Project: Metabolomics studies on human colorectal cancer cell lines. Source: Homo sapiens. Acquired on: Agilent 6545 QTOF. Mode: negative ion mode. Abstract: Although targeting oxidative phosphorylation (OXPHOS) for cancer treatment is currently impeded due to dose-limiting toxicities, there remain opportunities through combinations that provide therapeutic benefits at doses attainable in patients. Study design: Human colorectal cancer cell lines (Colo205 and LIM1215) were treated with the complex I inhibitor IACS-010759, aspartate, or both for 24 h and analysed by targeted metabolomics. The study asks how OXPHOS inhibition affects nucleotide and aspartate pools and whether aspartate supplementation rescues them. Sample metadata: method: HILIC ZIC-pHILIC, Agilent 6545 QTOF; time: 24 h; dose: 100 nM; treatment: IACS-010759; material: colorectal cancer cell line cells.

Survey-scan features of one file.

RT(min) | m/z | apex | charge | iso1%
3.88 | 299.220 | 3.1e3 | - | -
3.88 | 224.171 | 2.5e3 | - | -
3.88 | 465.306 | 2.4e3 | - | -
3.88 | 329.117 | 2.1e3 | - | -
3.90 | 281.003 | 4.4e3 | - | -
3.90 | 479.297 | 4.2e3 | - | -
3.90 | 345.216 | 3.3e3 | - | -
3.90 | 870.587 | 2.7e3 | 1 | 69
3.90 | 307.158 | 2.3e3 | - | -
3.91 | 313.169 | 7.1e3 | - | -
3.91 | 345.191 | 6.1e3 | - | -
3.91 | 478.319 | 5.5e3 | - | -
3.91 | 240.159 | 3.5e3 | - | -
3.91 | 203.146 | 3.1e3 | - | -
3.91 | 314.165 | 2.3e3 | - | -
3.92 | 203.129 | 6.0e3 | - | -
3.92 | 560.900 | 5.6e3 | - | -
3.92 | 245.139 | 4.7e3 | - | -
3.92 | 294.199 | 4.4e3 | - | -
3.92 | 236.106 | 3.9e3 | - | -
3.92 | 331.175 | 3.5e3 | - | -
3.92 | 331.198 | 2.5e3 | - | -
3.93 | 584.357 | 3.6e3 | - | -
3.93 | 227.147 | 2.5e3 | - | -
3.93 | 242.143 | 2.2e3 | - | -
3.93 | 1171.979 | 2.1e3 | - | -
3.94 | 286.202 | 6.2e3 | - | -
3.94 | 256.209 | 4.9e3 | - | -
3.94 | 744.953 | 4.8e3 | - | -
3.94 | 286.222 | 3.1e3 | - | -
3.94 | 287.184 | 2.5e3 | - | -
3.95 | 462.299 | 4.7e3 | - | -
3.95 | 299.149 | 2.8e3 | - | -
3.95 | 435.083 | 2.6e3 | - | -
3.95 | 143.107 | 2.4e3 | - | -
3.95 | 300.204 | 2.2e3 | - | -
3.96 | 167.107 | 2.8e3 | - | -
3.96 | 283.211 | 2.4e3 | - | -
3.96 | 94.005 | 2.4e3 | - | -
3.96 | 736.520 | 2.2e3 | - | -
3.97 | 173.134 | 4.8e3 | - | -
3.97 | 474.310 | 3.9e3 | - | -
3.97 | 343.211 | 3.1e3 | - | -
3.97 | 330.193 | 2.2e3 | - | -
3.97 | 333.167 | 2.1e3 | - | -
3.97 | 500.278 | 2.1e3 | - | -
3.99 | 173.118 | 1.0e4 | - | -
3.99 | 272.205 | 8.8e3 | - | -
3.99 | 211.116 | 3.8e3 | - | -
3.99 | 437.275 | 2.8e3 | - | -
3.99 | 435.250 | 2.2e3 | - | -
4.00 | 302.197 | 4.7e3 | - | -
4.00 | 239.092 | 4.0e3 | - | -
4.00 | 582.369 | 3.6e3 | - | -
4.00 | 295.179 | 3.5e3 | - | -
4.00 | 328.210 | 2.7e3 | - | -
4.00 | 489.275 | 2.5e3 | - | -
4.00 | 284.188 | 2.3e3 | - | -
4.00 | 266.106 | 2.2e3 | - | -
4.01 | 480.309 | 6.9e3 | - | -
4.01 | 331.000 | 3.2e3 | - | -
4.01 | 271.227 | 2.5e3 | - | -
4.01 | 463.299 | 2.4e3 | - | -
4.02 | 337.926 | 9.7e3 | - | -
4.02 | 265.148 | 8.4e3 | - | -
4.02 | 583.343 | 2.7e3 | - | -
4.03 | 344.999 | 4.2e3 | - | -
4.03 | 845.581 | 2.6e3 | - | -
4.03 | 262.143 | 2.1e3 | - | -
4.03 | 284.287 | 2.1e3 | - | -
4.04 | 603.987 | 2.5e3 | - | -
4.04 | 441.326 | 2.2e3 | - | -
4.05 | 582.341 | 7.2e3 | - | -
4.05 | 329.192 | 3.7e3 | - | -
4.05 | 224.171 | 2.9e3 | - | -
4.05 | 557.328 | 2.8e3 | - | -
4.05 | 299.184 | 2.7e3 | - | -
4.05 | 888.603 | 2.4e3 | - | -
4.06 | 302.218 | 3.0e3 | - | -
4.06 | 554.336 | 2.1e3 | - | -
4.08 | 323.171 | 3.8e3 | - | -
4.08 | 337.165 | 3.1e3 | - | -
4.09 | 833.549 | 3.3e3 | - | -
4.09 | 481.312 | 2.8e3 | - | -
4.09 | 409.232 | 2.1e3 | - | -
4.10 | 285.167 | 2.3e3 | - | -
4.10 | 342.227 | 2.3e3 | - | -
4.11 | 478.318 | 8.0e3 | 1 | 29
4.11 | 305.172 | 2.5e3 | - | -
4.11 | 279.179 | 2.3e3 | - | -
4.12 | 556.325 | 7.2e3 | - | -
4.12 | 265.169 | 3.2e3 | - | -
4.12 | 303.150 | 2.5e3 | - | -
4.13 | 225.149 | 7.9e3 | - | -
4.13 | 746.545 | 6.8e3 | - | -
4.13 | 554.309 | 4.6e3 | - | -
4.13 | 240.159 | 3.2e3 | - | -
4.13 | 331.199 | 3.0e3 | - | -
4.13 | 215.127 | 2.5e3 | - | -
4.13 | 253.107 | 2.2e3 | - | -
